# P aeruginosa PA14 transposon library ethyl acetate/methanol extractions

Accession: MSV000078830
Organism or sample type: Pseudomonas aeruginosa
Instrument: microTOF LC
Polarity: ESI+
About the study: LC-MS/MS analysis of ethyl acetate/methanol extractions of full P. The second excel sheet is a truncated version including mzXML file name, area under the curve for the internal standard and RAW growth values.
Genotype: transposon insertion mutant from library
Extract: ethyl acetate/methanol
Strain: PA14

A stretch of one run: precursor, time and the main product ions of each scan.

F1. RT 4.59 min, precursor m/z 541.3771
m/z (Th):
185.081 270.186 271.186 272.201 273.204
Height:
2 96 15 100 11

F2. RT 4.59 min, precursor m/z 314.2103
m/z (Th):
92.041 144.049 147.063 148.058 156.083 158.059 159.068 160.073 162.051 172.076 174.060 175.064 176.066 184.074 185.074 186.086 188.071 189.079 192.074 197.068 198.089 199.100 203.027 210.088 212.099 214.123 226.118 230.124 244.134 256.991 270.184 294.185 296.198 297.199 312.192 314.212
Height:
7 6 13 7 9 30 56 22 15 61 10 40 28 35 11 16 27 8 7 8 18 7 7 19 8 7 10 8 8 7 7 8 9 9 20 100

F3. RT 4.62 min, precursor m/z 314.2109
m/z (Th):
118.064 144.044 146.061 156.059 158.060 159.068 160.073 162.052 163.058 170.099 172.075 173.080 174.059 175.062 176.064 177.048 181.102 182.064 183.068 184.074 185.079 186.091 188.069 196.071 198.093 199.097 201.077 202.089 210.089 211.112 212.104 226.118 286.981 296.198 312.197 314.212
Height:
3 4 4 3 11 79 13 10 6 6 35 5 7 19 10 3 3 3 3 30 14 11 17 9 6 9 4 11 7 3 13 4 3 14 16 100

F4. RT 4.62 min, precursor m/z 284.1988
m/z (Th):
130.066 145.053 146.061 147.068 156.078 158.061 159.067 160.073 162.056 168.078 170.094 171.065 172.077 173.080 174.053 175.061 176.071 183.068 184.075 185.085 186.057 187.060 188.069 189.080 196.074 198.091 199.100 200.074 201.081 202.084 212.107 213.105 226.122 240.139 254.152 284.199
Height:
4 5 25 9 6 15 41 15 16 5 4 4 21 5 23 84 14 23 66 24 69 6 21 8 5 100 7 9 5 8 13 4 11 19 4 30

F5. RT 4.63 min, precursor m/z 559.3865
m/z (Th):
270.186 271.186 272.201 273.203 286.180 287.181 288.194 289.196
Height:
19 5 100 9 10 2 29 7

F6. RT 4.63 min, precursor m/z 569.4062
m/z (Th):
159.076 160.074 172.079 186.076 188.080 256.889 270.183 271.190 272.199 273.207 284.199 285.204 286.179 287.192 288.192 289.188 294.174 296.201 298.217 299.219 300.200 301.191 305.175 314.205 401.663 455.243
Height:
5 6 9 5 4 8 10 17 100 7 13 3 43 7 27 4 5 12 65 17 27 6 5 5 4 5

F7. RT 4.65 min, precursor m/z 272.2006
m/z (Th):
130.065 146.062 158.059 159.067 160.071 168.078 172.076 173.082 175.061 176.067 184.076 185.080 186.084 188.068 270.185 272.202
Height:
1 1 1 32 5 2 16 6 3 1 14 8 2 3 22 100

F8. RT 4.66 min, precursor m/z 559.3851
m/z (Th):
159.068 162.052 186.085 197.220 263.045 270.183 271.192 272.199 273.203 274.138 274.216 275.184 282.068 284.192 286.178 287.187 287.839 288.195 289.201 290.212 298.214 299.223 300.196 365.215 529.502
Height:
4 5 3 4 5 47 13 85 6 8 3 4 3 4 16 5 3 100 27 6 8 3 4 3 4

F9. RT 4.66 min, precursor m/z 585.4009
m/z (Th):
172.076 270.179 288.197 289.195 296.195 297.201 298.218 299.223 300.200 301.195 304.185 314.217
Height:
2 2 60 5 7 3 100 26 14 3 3 3

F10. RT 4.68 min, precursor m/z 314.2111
m/z (Th):
132.049 144.042 146.062 158.060 159.068 160.071 162.055 167.068 172.075 173.083 174.056 175.063 176.069 177.076 183.068 184.074 185.080 186.087 188.071 196.078 198.089 199.099 200.102 202.084 210.093 212.108 213.112 216.103 224.101 226.120 230.115 238.130 240.133 296.197 312.193 314.211
Height:
2 2 6 14 50 14 9 2 36 6 7 17 8 2 5 29 7 10 12 3 11 8 4 7 4 4 2 7 2 2 2 3 2 10 5 100

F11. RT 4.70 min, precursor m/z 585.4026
m/z (Th):
172.074 184.082 185.086 201.006 214.081 270.180 272.200 273.074 288.196 289.200 290.317 296.201 298.217 299.218 300.193 308.167 312.208 314.203 379.172 469.166 542.295
Height:
2 3 2 2 3 5 2 3 78 11 2 17 100 18 8 2 4 3 2 2 2

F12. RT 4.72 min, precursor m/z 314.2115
m/z (Th):
130.065 132.041 145.055 146.060 147.070 158.060 159.068 160.071 162.055 163.056 172.076 173.077 174.057 175.063 176.072 183.067 184.074 185.081 186.090 188.069 189.076 196.078 197.083 198.094 199.094 200.107 202.084 210.087 211.098 212.106 216.104 224.105 230.114 296.199 312.193 314.211
Height:
4 3 2 6 2 12 68 11 15 3 41 9 10 25 6 4 21 8 6 11 4 7 4 5 3 3 7 4 3 10 6 5 3 7 3 100

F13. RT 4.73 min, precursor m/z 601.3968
m/z (Th):
160.066 172.076 198.089 210.089 211.088 227.125 245.015 286.179 288.194 289.199 290.209 296.206 296.321 302.021 312.194 314.212 315.215
Height:
2 5 3 2 2 2 2 3 57 21 2 2 2 2 6 100 20

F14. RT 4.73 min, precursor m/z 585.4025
m/z (Th):
187.086 201.006 203.090 281.084 286.172 288.193 289.202 291.197 296.202 297.203 298.216 299.219 300.201 314.202 315.245 317.717 356.208 394.693 492.251
Height:
2 2 3 2 2 41 9 3 9 6 100 16 5 6 2 3 2 4 4

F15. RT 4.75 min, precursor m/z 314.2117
m/z (Th):
130.067 132.050 146.061 158.058 159.068 160.072 162.055 163.055 171.073 172.076 173.081 174.056 175.062 176.069 183.067 184.075 185.083 186.086 188.068 189.074 196.072 198.091 199.096 200.103 202.087 210.090 211.097 212.104 213.114 216.100 224.102 226.124 230.117 296.200 312.201 314.211
Height:
3 4 7 20 58 11 15 3 2 44 4 6 22 13 7 18 3 5 12 2 4 7 5 5 8 4 2 5 2 6 2 3 4 10 3 100

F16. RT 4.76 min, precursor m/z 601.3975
m/z (Th):
111.065 153.127 159.065 162.052 184.070 185.083 260.158 286.179 288.195 289.197 296.203 297.207 298.222 311.179 314.211 315.216 316.218 436.655 463.192
Height:
2 2 3 3 3 3 2 3 32 7 3 2 5 2 100 13 4 3 2

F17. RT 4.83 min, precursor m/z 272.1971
m/z (Th):
92.060 118.064 146.064 159.066 160.066 162.056 168.075 172.074 173.085 175.065 184.076 185.084 186.056 188.065 194.082 200.077 228.155 251.736 270.183 272.201
Height:
5 5 5 36 3 5 10 23 9 22 24 17 5 4 4 3 3 3 26 100

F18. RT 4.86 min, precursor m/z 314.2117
m/z (Th):
130.064 144.043 145.050 146.060 147.069 158.060 159.067 160.073 162.054 171.065 172.075 173.081 174.055 175.063 176.068 183.069 184.075 185.082 186.086 188.069 189.077 196.075 197.087 198.092 199.094 200.105 202.088 210.089 212.107 216.101 226.124 240.134 296.200 297.206 312.220 314.212
Height:
2 2 2 7 3 8 38 8 13 2 25 5 7 31 5 6 18 5 5 12 4 6 2 9 4 3 3 5 2 7 2 2 7 2 3 100

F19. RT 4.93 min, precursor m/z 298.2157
m/z (Th):
120.046 146.056 158.056 159.066 160.076 162.056 168.089 169.081 170.055 172.075 173.078 174.053 175.056 176.076 177.041 178.912 183.065 184.074 185.082 186.088 189.079 197.076 198.092 199.090 200.085 210.090 211.079 212.106 214.118 226.118 240.140 248.218 282.175 285.159 296.200 298.216
Height:
3 4 2 36 5 2 2 1 1 41 12 4 3 1 1 2 4 33 14 5 1 1 5 2 1 6 1 4 1 2 2 1 1 2 17 100

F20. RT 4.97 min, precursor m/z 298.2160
m/z (Th):
145.049 158.058 159.068 160.071 162.072 168.082 169.084 170.099 172.074 173.079 175.065 177.036 183.066 184.077 185.082 186.086 198.093 200.097 210.095 211.098 296.203 298.216
Height:
2 2 52 4 1 5 1 1 38 6 2 1 5 27 18 11 3 2 3 4 8 100

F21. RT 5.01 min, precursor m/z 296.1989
m/z (Th):
146.065 156.083 158.060 159.067 160.072 168.081 170.061 172.076 172.190 173.080 177.042 183.072 184.075 185.083 186.089 196.076 198.094 210.093 211.095 212.107 213.103 228.145 296.198
Height:
3 2 5 49 8 15 2 27 2 4 2 2 100 39 20 3 7 14 8 4 2 3 22

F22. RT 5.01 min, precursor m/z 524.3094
m/z (Th):
135.123 151.130 153.126 169.051 171.155 187.064 191.021 202.092 209.093 211.130 219.021 239.055 242.140 245.030 270.101 280.123 286.183 299.115 301.334 316.185 317.131 317.224 331.811 337.208 355.174 356.924 357.189 358.184 372.216 374.186 379.243 381.264 415.233 434.261 443.247 446.379
Height:
7 8 18 18 8 8 7 6 6 89 8 7 6 7 10 11 6 8 12 6 13 5 8 8 7 5 92 9 6 6 8 100 6 6 7 9

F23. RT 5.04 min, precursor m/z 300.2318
m/z (Th):
159.068 160.072 168.080 172.076 173.080 184.075 185.083 186.092 187.091 198.094 298.217 300.234
Height:
31 4 3 21 5 25 11 6 1 3 72 100

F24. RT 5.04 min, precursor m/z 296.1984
m/z (Th):
158.059 159.068 160.073 168.080 172.074 173.081 174.086 183.067 184.075 185.083 186.089 196.071 198.089 210.092 211.100 296.203
Height:
2 42 4 8 22 6 3 5 100 42 9 3 11 10 4 19

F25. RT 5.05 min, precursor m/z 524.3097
m/z (Th):
93.065 116.986 135.115 153.121 160.082 171.141 173.011 193.123 211.130 212.136 237.118 244.128 245.037 245.106 250.170 268.166 270.111 286.032 291.110 299.114 302.221 305.119 314.208 315.109 317.121 318.137 331.140 356.653 357.188 358.208 373.224 379.246 381.255 382.268 409.169 461.247
Height:
7 5 9 18 7 10 7 6 50 13 7 7 6 7 7 7 7 6 7 6 7 6 6 7 8 6 6 6 68 6 11 6 100 9 5 5

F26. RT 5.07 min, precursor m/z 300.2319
m/z (Th):
158.058 159.067 160.071 168.086 172.076 173.078 175.060 184.075 185.081 186.089 198.092 214.113 298.217 300.233
Height:
1 27 5 1 17 2 1 17 9 5 4 1 49 100

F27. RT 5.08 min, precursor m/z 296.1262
m/z (Th):
89.033 130.066 137.175 145.041 146.026 157.088 158.059 159.065 160.076 161.092 168.081 170.064 170.804 172.075 173.080 182.098 183.062 184.074 185.082 186.088 188.072 198.092 199.094 200.103 203.172 210.094 211.092 212.102 214.127 219.203 220.110 268.166
Height:
2 5 2 2 3 2 6 39 6 3 15 2 3 24 4 3 8 100 58 22 2 10 6 3 3 3 3 3 3 2 2 2

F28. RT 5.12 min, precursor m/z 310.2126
m/z (Th):
109.099 130.059 144.076 146.057 147.067 156.075 157.080 158.066 159.067 160.071 168.066 172.076 173.078 174.056 175.067 176.067 177.038 183.076 184.074 185.081 186.088 188.071 195.068 196.078 198.088 200.101 201.106 210.094 212.100 228.137 240.134 244.128 245.109 258.154 282.143 310.213
Height:
5 5 3 4 3 4 7 5 100 6 3 87 12 6 16 4 4 4 21 6 6 9 3 10 10 10 4 10 6 7 5 4 4 4 3 28

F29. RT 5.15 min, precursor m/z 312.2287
m/z (Th):
146.058 147.066 158.062 159.068 160.078 170.095 171.072 172.075 173.089 174.050 175.062 176.066 183.068 184.075 185.019 185.081 186.067 186.078 188.072 189.070 198.091 199.065 200.069 202.089 210.094 212.102 224.104 227.089 228.130 240.135 254.150 263.110 268.171 296.192 310.217 312.231
Height:
15 11 12 74 9 10 5 44 5 16 90 8 18 39 5 10 16 12 42 7 49 7 7 7 9 10 5 7 5 6 4 6 7 6 34 100

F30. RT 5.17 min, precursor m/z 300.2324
m/z (Th):
159.069 160.071 168.081 172.076 173.081 184.076 185.083 186.089 187.090 198.090 298.218 300.234
Height:
33 3 4 19 4 29 14 7 1 2 63 100
